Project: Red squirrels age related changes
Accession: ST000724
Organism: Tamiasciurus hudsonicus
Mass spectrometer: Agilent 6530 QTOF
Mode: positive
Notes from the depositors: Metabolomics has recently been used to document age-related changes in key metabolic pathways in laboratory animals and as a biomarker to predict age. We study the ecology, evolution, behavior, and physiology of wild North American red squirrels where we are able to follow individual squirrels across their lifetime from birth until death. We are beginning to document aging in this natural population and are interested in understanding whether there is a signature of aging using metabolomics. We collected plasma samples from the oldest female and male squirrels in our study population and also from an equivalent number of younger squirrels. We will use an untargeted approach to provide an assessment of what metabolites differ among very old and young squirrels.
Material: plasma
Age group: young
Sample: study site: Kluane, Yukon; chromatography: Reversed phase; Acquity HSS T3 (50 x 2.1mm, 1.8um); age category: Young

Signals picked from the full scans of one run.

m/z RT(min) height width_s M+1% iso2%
808.464 22.02 2.8e3 3 - -
997.627 22.02 4.7e3 3 69 -
104.107 22.02 4.6e3 5 - -
813.982 22.02 3.6e3 2 87 -
240.099 22.02 3.3e3 3 - -
810.976 22.02 3.3e3 3 99 -
301.217 22.03 1.2e4 4 - -
551.314 22.03 9.9e3 3 53 -
375.252 22.03 4.4e3 4 - -
560.296 22.03 3.9e3 3 59 -
299.634 22.03 2.8e3 4 - -
342.214 22.04 6.6e3 3 - -
300.633 22.04 5.7e3 3 41 -
363.300 22.04 3.9e3 4 - -
287.234 22.04 3.7e3 5 - -
563.310 22.04 3.7e3 4 56 -
269.626 22.04 3.3e3 3 - -
373.403 22.04 3.2e3 3 - -
518.792 22.04 3.1e3 3 - -
301.633 22.04 2.8e3 3 - -
258.624 22.05 9.5e3 3 34 -
601.409 22.05 7.8e3 3 39 -
303.647 22.05 5.5e3 4 41 -
657.372 22.05 3.4e3 4 - -
530.791 22.05 3.3e3 4 - -
743.435 22.05 3.1e3 4 50 -
347.222 22.06 6.9e3 4 - -
440.281 22.06 3.5e3 2 - -
349.237 22.07 4.3e3 3 - -
454.331 22.07 4.1e3 3 - -
323.223 22.07 1.5e4 2 - -
282.625 22.07 4.6e3 3 - -
380.333 22.07 4.1e3 4 - -
309.225 22.07 3.9e3 3 - -
508.339 22.08 1.1e4 4 42 -
217.159 22.08 3.8e3 7 - -
331.233 22.08 3.5e3 4 - -
140.961 22.08 3.5e3 11 - -
142.987 22.08 3.4e3 11 - -
145.955 22.09 1.3e4 11 8 14
186.981 22.09 1.1e4 11 - -
99.969 22.09 9.8e3 11 - -
140.994 22.09 8.4e3 11 - -
239.149 22.09 4.2e3 2 - -
416.371 22.09 3.2e3 3 - -
110.009 22.09 3.0e3 11 - -
879.742 22.09 2.7e3 3 - -
671.573 22.09 2.7e3 3 - -
299.258 22.10 1.7e4 3 22 -
424.365 22.10 1.3e4 5 27 -
407.336 22.10 7.5e3 5 27 -
116.986 22.10 6.7e3 11 - -
167.013 22.10 5.7e3 11 - -
246.185 22.10 4.8e3 3 - -
245.163 22.10 4.5e3 2 - -
535.316 22.10 3.2e3 3 - -
367.154 22.10 2.6e3 5 - -
451.362 22.11 1.2e4 4 - -
415.294 22.11 5.0e3 2 - -
604.293 22.12 7.8e3 3 - -
104.107 22.12 7.2e3 3 - -
495.389 22.12 6.7e3 4 - -
287.134 22.12 6.2e3 5 - -
283.178 22.12 4.1e3 3 - -
610.309 22.12 4.0e3 3 - -
428.772 22.12 3.4e3 2 - -
281.644 22.12 2.9e3 3 - -
801.987 22.12 1.6e4 3 86 -
287.634 22.12 1.3e4 4 35 -
289.633 22.12 1.2e4 5 32 -
546.797 22.12 7.6e3 4 - -
558.296 22.12 6.2e3 5 35 -
559.299 22.12 5.4e3 5 - -
271.659 22.12 3.2e3 6 48 -
615.263 22.12 2.6e3 5 - -
807.965 22.13 1.5e4 3 86 -
806.964 22.13 7.4e3 3 81 -
547.801 22.13 6.9e3 4 - -
531.327 22.13 3.7e3 2 76 -
806.465 22.13 3.3e3 3 - -
810.976 22.14 1.2e4 4 91 -
819.963 22.14 4.7e3 4 87 -
429.780 22.15 8.8e3 5 54 -
560.300 22.16 7.0e3 5 62 -
265.252 22.16 6.5e3 5 25 -
822.975 22.16 4.5e3 4 95 -
563.813 22.16 4.2e3 5 48 -
813.985 22.16 3.9e3 3 89 -
561.797 22.16 2.7e3 5 - -
556.442 22.17 7.0e3 6 41 -
789.971 22.17 7.0e3 3 55 -
955.577 22.17 6.4e3 3 62 -
979.578 22.17 6.1e3 3 48 -
530.792 22.17 5.1e3 5 - -
303.648 22.17 2.9e3 6 - -
377.237 22.18 1.3e4 3 23 -
605.423 22.18 9.6e3 4 41 -
786.975 22.18 8.6e3 3 80 -
269.247 22.18 3.7e3 4 - -
649.450 22.18 3.6e3 5 43 -
600.466 22.18 3.3e3 6 - -
527.812 22.19 1.5e4 3 - -
536.300 22.19 9.3e3 4 53 -
774.977 22.19 9.2e3 3 41 -
525.291 22.19 7.3e3 4 - -
258.624 22.19 6.5e3 4 31 -
184.073 22.19 6.3e3 4 - -
535.303 22.19 6.0e3 4 35 -
996.612 22.19 5.5e3 3 - -
400.220 22.19 4.7e3 4 - -
778.978 22.19 4.1e3 2 48 -
534.322 22.19 3.8e3 4 - -
506.792 22.19 3.5e3 4 - -
270.625 22.19 3.2e3 4 - -
537.793 22.19 3.2e3 5 101 -
783.967 22.19 3.0e3 2 102 -
795.967 22.19 3.0e3 4 100 -
398.220 22.19 2.8e3 9 - -
753.953 22.19 2.7e3 2 83 -
399.221 22.20 1.6e4 6 26 -
276.634 22.20 8.1e3 4 28 -
297.149 22.20 7.2e3 3 32 -
571.356 22.20 5.6e3 4 - -
240.100 22.20 5.6e3 4 - -
766.476 22.20 5.4e3 3 55 -
762.977 22.20 5.3e3 2 86 -
275.634 22.20 5.1e3 4 - -
516.307 22.20 5.1e3 3 33 -
524.801 22.20 4.4e3 3 - -
277.631 22.20 3.5e3 4 - -
419.278 22.20 3.4e3 6 - -
298.147 22.20 2.8e3 4 - -
296.150 22.20 2.7e3 3 - -
528.307 22.21 8.7e3 5 - -
417.779 22.21 4.9e3 3 - -
463.304 22.22 1.1e4 4 - -
273.648 22.22 7.1e3 4 36 -
476.275 22.22 5.5e3 2 - -
576.282 22.22 5.1e3 3 - -
333.248 22.22 3.9e3 2 - -
463.758 22.22 3.8e3 3 - -
339.223 22.22 2.7e3 9 - -
216.093 22.22 6.3e3 3 - -
325.240 22.22 4.8e3 2 - -
401.228 22.22 3.6e3 4 - -
466.302 22.22 3.5e3 4 - -
866.514 22.22 2.8e3 6 61 -
259.224 22.22 2.7e3 3 - -
297.241 22.23 6.2e3 6 26 -
864.501 22.23 4.4e3 5 43 -
424.276 22.23 3.0e3 3 - -
169.605 22.23 3.0e3 3 - -
481.345 22.23 2.8e3 4 - -
353.176 22.24 6.5e3 3 - -
253.147 22.24 3.4e3 3 - -
301.640 22.24 3.3e3 3 41 -
292.655 22.25 1.2e4 4 - -
437.303 22.25 1.1e4 2 - -
345.241 22.25 4.3e3 4 - -
705.392 22.25 2.8e3 3 - -
595.382 22.26 1.7e4 4 47 17
141.959 22.26 1.5e4 6 - -
145.955 22.26 1.4e4 6 10 16
529.352 22.26 1.3e4 3 - -
305.245 22.26 7.3e3 4 - -
116.986 22.26 5.8e3 6 - -
333.243 22.26 5.6e3 3 - -
167.013 22.26 5.0e3 6 - -
879.741 22.26 4.9e3 3 64 -
142.990 22.26 4.0e3 6 - -
182.984 22.26 3.9e3 7 - -
671.572 22.26 3.7e3 3 51 -
158.999 22.26 3.5e3 6 - -
350.302 22.26 3.4e3 3 - -
875.479 22.26 3.3e3 3 66 -
382.280 22.26 3.1e3 5 - -
319.232 22.26 2.8e3 3 - -
369.351 22.26 2.8e3 3 - -
639.407 22.27 1.7e4 3 39 13
140.994 22.27 1.1e4 6 - -
99.969 22.27 1.0e4 7 - -
504.310 22.27 1.0e4 4 33 -
365.270 22.27 5.9e3 3 28 -
590.424 22.27 5.8e3 5 44 -
347.258 22.27 5.8e3 3 - -
351.254 22.27 5.6e3 3 - -
375.250 22.27 5.4e3 4 - -
101.965 22.27 4.3e3 7 - -
126.986 22.27 4.2e3 6 - -
471.345 22.27 4.1e3 4 37 -
140.961 22.27 3.7e3 6 - -
689.392 22.27 3.3e3 3 54 -
303.231 22.27 3.3e3 3 - -
168.983 22.27 2.7e3 6 - -
299.258 22.27 9.5e3 4 22 -
312.226 22.27 7.5e3 2 - -
417.333 22.27 7.5e3 2 - -
601.370 22.27 7.2e3 2 - -
329.180 22.27 7.1e3 4 - -
634.452 22.27 5.3e3 4 - -
678.475 22.27 4.1e3 3 51 -
592.339 22.28 1.7e4 3 33 -
683.435 22.28 1.3e4 3 43 -
727.460 22.28 9.1e3 3 48 -
580.294 22.28 8.8e3 3 - -
298.146 22.28 7.0e3 7 - -
586.309 22.28 4.4e3 3 - -
536.296 22.28 4.2e3 3 - -
598.269 22.28 4.1e3 8 - -
799.982 22.28 3.9e3 2 - -
296.147 22.28 3.8e3 7 - -
304.655 22.28 3.8e3 2 - -
416.773 22.28 3.5e3 2 - -
722.504 22.28 3.3e3 3 - -
269.643 22.28 3.3e3 2 - -
275.136 22.28 3.3e3 3 - -
552.821 22.28 3.2e3 2 - -
275.634 22.29 8.7e3 8 33 -
277.632 22.29 8.3e3 7 21 -
522.797 22.29 7.4e3 2 - -
523.801 22.29 6.8e3 3 - -
599.438 22.29 5.4e3 5 - -
526.803 22.29 4.9e3 2 - -
297.649 22.29 4.7e3 7 - -
815.513 22.29 3.4e3 5 49 -
770.965 22.30 8.7e3 4 - -
770.466 22.30 5.0e3 4 - -
507.824 22.30 2.6e3 3 - -
478.328 22.31 8.8e3 4 32 -
184.073 22.32 3.4e3 6 - -
990.122 22.32 3.2e3 3 77 -
775.985 22.33 1.2e4 3 79 -
971.605 22.33 8.7e3 3 49 24
778.993 22.33 5.0e3 4 88 -
784.971 22.33 4.5e3 3 82 -
975.639 22.34 1.1e4 3 53 -
476.276 22.34 1.1e4 4 27 -
537.307 22.34 8.2e3 3 52 -
494.293 22.34 5.1e3 4 - -
468.349 22.34 3.3e3 4 - -
655.340 22.34 3.0e3 3 - -
787.984 22.35 1.1e4 3 72 -
790.992 22.35 4.9e3 3 84 -
796.972 22.35 4.7e3 3 82 -
417.752 22.35 4.5e3 3 51 -
800.988 22.35 4.3e3 3 90 -
685.427 22.35 3.7e3 5 48 -
536.305 22.35 3.6e3 3 53 -
507.807 22.35 3.6e3 3 - -
562.319 22.35 2.8e3 2 - -
804.497 22.35 2.6e3 2 - -
502.298 22.36 9.2e3 3 40 -
549.809 22.36 5.3e3 3 57 -
302.641 22.36 4.0e3 3 - -
289.644 22.36 3.9e3 4 - -
297.239 22.36 3.2e3 3 - -
307.197 22.37 9.8e3 4 23 -
301.642 22.37 9.1e3 3 36 -
580.301 22.37 5.6e3 4 45 -
565.329 22.37 5.0e3 4 58 -
393.752 22.37 4.7e3 3 - -
300.642 22.37 4.1e3 3 - -
527.305 22.37 3.9e3 4 - -
431.778 22.37 3.0e3 2 - -
341.266 22.37 1.1e4 3 - -
329.177 22.37 1.1e4 4 21 -
594.376 22.37 1.0e4 4 41 -
462.299 22.37 8.1e3 3 36 -
299.258 22.37 5.1e3 4 - -
309.138 22.37 3.9e3 3 - -
141.960 22.38 1.2e4 4 - -
321.241 22.38 1.1e4 3 - -
335.257 22.38 8.1e3 3 - -
648.389 22.38 7.4e3 3 - -
116.987 22.38 5.5e3 4 - -
576.286 22.38 4.8e3 4 - -
142.991 22.38 4.4e3 5 - -
291.163 22.38 4.1e3 2 - -
167.012 22.38 4.0e3 4 - -
586.308 22.38 3.8e3 4 - -
126.986 22.38 3.3e3 4 - -
626.299 22.38 2.8e3 3 - -
174.958 22.38 2.7e3 4 - -
283.263 22.38 2.6e3 5 - -
385.293 22.39 1.7e4 2 24 -
592.338 22.39 1.4e4 3 36 -
145.955 22.39 1.4e4 5 9 15
99.970 22.39 1.1e4 4 - -
140.995 22.39 1.0e4 5 - -
280.263 22.39 9.7e3 3 - -
309.239 22.39 9.5e3 3 - -
305.246 22.39 5.0e3 3 - -
389.303 22.39 4.6e3 3 - -
514.359 22.39 4.2e3 3 - -
269.246 22.39 4.2e3 2 - -
879.740 22.39 3.7e3 3 - -
369.349 22.39 2.7e3 4 - -
528.329 22.40 1.7e4 4 - -
457.368 22.40 1.6e4 2 32 -
506.359 22.40 1.5e4 3 - -
453.337 22.40 9.0e3 3 - -
375.287 22.40 4.3e3 2 - -
537.312 22.40 4.2e3 4 - -
602.292 22.40 3.8e3 4 52 -
609.296 22.40 3.3e3 3 - -
424.360 22.40 2.8e3 3 - -
343.193 22.41 1.2e4 3 - -
533.835 22.41 1.2e4 3 - -
553.325 22.41 7.1e3 5 53 -
535.340 22.41 4.0e3 4 - -
272.666 22.41 3.8e3 6 24 -
789.494 22.41 3.4e3 2 - -
805.007 22.42 1.6e4 5 90 -
288.641 22.42 1.1e4 8 - -
794.505 22.42 7.5e3 3 89 -
796.001 22.42 3.4e3 5 - -
468.387 22.42 2.7e3 2 - -
810.986 22.42 1.7e4 4 84 -
549.315 22.42 1.4e4 3 49 -
517.372 22.42 8.4e3 4 - -
809.985 22.42 7.7e3 5 70 -
809.488 22.42 3.6e3 5 - -
561.392 22.44 7.2e3 3 37 -
548.812 22.45 6.0e3 5 - -
605.423 22.45 5.5e3 3 - -
290.640 22.46 1.3e4 7 24 -
520.807 22.46 9.3e3 4 - -
780.977 22.46 7.9e3 3 52 -
560.310 22.46 7.2e3 6 - -
649.448 22.46 4.9e3 3 - -
959.608 22.46 4.8e3 2 66 -
529.794 22.46 3.4e3 3 - -
693.475 22.46 3.2e3 3 - -
259.633 22.47 8.5e3 3 33 -
606.311 22.47 8.3e3 7 39 -
560.313 22.47 6.5e3 6 - -
534.826 22.47 5.1e3 3 - -
786.508 22.47 4.9e3 3 86 -
289.143 22.47 4.1e3 5 - -
624.283 22.47 3.6e3 6 - -
553.318 22.47 3.3e3 3 - -
473.360 22.47 1.2e4 3 37 -
525.835 22.47 1.1e4 4 28 -
620.396 22.47 5.2e3 3 - -
437.339 22.47 4.7e3 3 - -
617.279 22.47 4.6e3 7 - -
282.652 22.47 3.3e3 6 - -
593.303 22.47 3.0e3 6 - -
614.255 22.47 2.9e3 3 - -
167.012 22.48 3.5e3 5 - -
576.317 22.48 2.7e3 3 - -
597.359 22.48 2.6e3 4 - -
602.299 22.49 8.5e3 3 35 45
674.422 22.49 7.8e3 4 53 53
612.325 22.49 6.9e3 3 37 -
394.759 22.49 3.5e3 2 - -
806.497 22.49 3.0e3 4 55 -
848.506 22.49 2.9e3 9 - -
698.432 22.49 2.8e3 4 58 -
126.986 22.49 2.7e3 9 - -
775.496 22.49 2.7e3 2 - -
182.981 22.49 2.6e3 3 - -
267.164 22.50 1.4e4 3 - -
326.164 22.50 1.2e4 3 - -
351.251 22.50 8.8e3 3 - -
595.355 22.50 6.7e3 3 - -
728.446 22.50 6.4e3 5 50 -
385.242 22.50 6.3e3 2 - -
329.244 22.50 5.5e3 3 - -
365.191 22.50 5.5e3 3 - -
324.165 22.50 5.1e3 2 - -
311.254 22.50 5.0e3 3 - -
328.159 22.50 5.0e3 3 - -
154.599 22.50 3.9e3 3 - -
571.348 22.50 3.7e3 6 - -
521.341 22.50 3.7e3 8 - -
371.190 22.50 3.5e3 3 - -
696.420 22.50 3.3e3 3 - -
305.662 22.50 3.2e3 4 - -
788.499 22.50 3.0e3 7 - -
730.434 22.50 2.9e3 4 58 -
443.334 22.50 2.9e3 3 - -
652.416 22.50 2.8e3 3 - -
329.174 22.50 2.7e3 4 - -
517.361 22.50 2.7e3 3 - -
300.288 22.50 2.6e3 2 - -
566.332 22.50 2.6e3 2 - -
307.229 22.51 8.2e3 3 - -
425.272 22.51 7.8e3 3 - -
463.337 22.51 6.9e3 4 43 -
585.376 22.51 6.3e3 4 - -
621.436 22.51 4.8e3 2 - -
388.760 22.51 4.6e3 3 66 -
776.507 22.51 3.5e3 4 - -
586.365 22.51 2.8e3 3 - -
535.334 22.52 1.8e4 3 - -
535.828 22.52 9.0e3 3 - -
401.268 22.52 8.7e3 4 27 -
460.281 22.52 7.7e3 3 - -
600.327 22.52 7.5e3 4 - -
